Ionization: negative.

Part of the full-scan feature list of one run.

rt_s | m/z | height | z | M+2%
377 | 563.330 | 1.0e1 | - | -
377 | 118.992 | 7.6e0 | - | -
377 | 533.284 | 4.1e0 | - | -
378 | 521.329 | 1.6e1 | - | -
378 | 113.934 | 3.0e0 | - | -
378 | 893.242 | 3.0e0 | - | -
379 | 112.982 | 8.1e0 | - | -
379 | 619.332 | 5.1e0 | - | -
380 | 262.852 | 9.1e0 | - | -
381 | 641.101 | 3.3e1 | - | -
381 | 675.251 | 1.2e1 | - | -
381 | 521.314 | 1.1e1 | - | -
381 | 160.850 | 6.5e0 | - | -
381 | 803.282 | 6.1e0 | - | -
382 | 179.102 | 2.3e1 | - | -
382 | 939.335 | 6.1e0 | - | -
382 | 577.287 | 5.1e0 | - | -
382 | 603.354 | 4.1e0 | - | -
383 | 133.011 | 9.1e0 | - | -
383 | 223.094 | 1.2e1 | - | -
383 | 476.095 | 1.1e1 | - | -
383 | 393.021 | 5.1e0 | - | -
384 | 123.903 | 7.1e0 | - | -
385 | 134.896 | 5.1e0 | - | -
385 | 100.927 | 1.4e1 | - | -
386 | 173.874 | 1.1e1 | - | -
386 | 158.889 | 3.0e0 | - | -
386 | 162.980 | 1.1e1 | - | -
387 | 217.869 | 7.6e0 | - | -
387 | 162.834 | 7.1e0 | - | -
387 | 827.291 | 5.1e0 | - | -
387 | 551.095 | 4.1e0 | - | -
388 | 473.193 | 1.1e1 | - | -
388 | 125.872 | 1.8e1 | - | -
388 | 127.869 | 1.3e1 | - | -
388 | 135.896 | 6.5e0 | - | -
389 | 623.176 | 1.8e1 | - | -
389 | 173.861 | 8.1e0 | - | -
390 | 122.893 | 9.1e0 | - | -
390 | 118.991 | 6.1e0 | - | -
